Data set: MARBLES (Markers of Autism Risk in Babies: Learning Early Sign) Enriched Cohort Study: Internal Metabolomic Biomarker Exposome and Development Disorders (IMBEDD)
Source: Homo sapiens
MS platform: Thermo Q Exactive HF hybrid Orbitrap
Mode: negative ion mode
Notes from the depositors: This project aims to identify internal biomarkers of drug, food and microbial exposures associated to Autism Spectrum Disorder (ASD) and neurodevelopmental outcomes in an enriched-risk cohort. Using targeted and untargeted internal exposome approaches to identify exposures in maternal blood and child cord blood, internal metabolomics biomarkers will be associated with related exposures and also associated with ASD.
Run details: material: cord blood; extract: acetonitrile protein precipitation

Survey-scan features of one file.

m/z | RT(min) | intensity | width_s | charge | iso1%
566.348 | 4.10 | 2.8e6 | 14 | 1 | 31
351.255 | 4.15 | 9.8e5 | 4 | 1 | 22
305.249 | 4.16 | 5.4e6 | 5 | - | -
389.291 | 4.17 | 3.6e7 | 5 | 1 | 23
306.252 | 4.17 | 1.1e6 | 5 | - | -
375.276 | 4.18 | 5.3e7 | 5 | 1 | 21
585.511 | 4.22 | 8.7e5 | 5 | 1 | 33
301.239 | 4.25 | 1.5e7 | 5 | 1 | 18
255.233 | 4.26 | 5.1e7 | 5 | 1 | 17
315.255 | 4.26 | 2.0e6 | 5 | 1 | 23
351.222 | 4.26 | 1.6e6 | 5 | 1 | 16
331.265 | 4.32 | 2.3e6 | 4 | 1 | 22
281.249 | 4.35 | 8.7e7 | 5 | - | -
341.270 | 4.35 | 1.8e6 | 5 | - | -
283.256 | 4.35 | 1.3e6 | 5 | - | -
563.506 | 4.36 | 1.1e6 | 4 | 1 | 48
117.210 | 4.36 | 7.7e5 | 2 | - | -
327.254 | 4.37 | 2.5e7 | 5 | 1 | 21
282.252 | 4.37 | 1.7e7 | 5 | - | -
377.237 | 4.37 | 3.0e6 | 5 | 1 | 21
119.035 | 4.43 | 3.3e6 | 21 | - | -
307.265 | 4.49 | 1.1e6 | 5 | 1 | 23
119.035 | 4.50 | 3.1e6 | 2 | - | -
393.278 | 4.57 | 8.0e5 | 18 | 1 | 24
119.035 | 4.60 | 3.1e6 | 4 | - | -
403.307 | 4.68 | 9.3e7 | 11 | 1 | 24
417.323 | 4.68 | 6.6e7 | 11 | 1 | 26
117.209 | 4.69 | 8.3e5 | 1 | - | -
119.035 | 4.69 | 3.5e6 | 5 | - | -
117.210 | 4.69 | 8.1e5 | 3 | - | -
117.211 | 4.71 | 7.9e5 | 4 | - | -
119.035 | 4.80 | 4.0e6 | 13 | - | -
283.264 | 4.82 | 1.4e7 | 6 | 1 | 20
329.270 | 4.82 | 4.2e6 | 6 | 1 | 22
155.002 | 4.83 | 2.4e6 | 89 | - | -
309.280 | 4.90 | 7.4e5 | 5 | 1 | 21
119.035 | 4.93 | 3.3e6 | 4 | - | -
89.024 | 4.94 | 1.2e6 | 3 | - | -
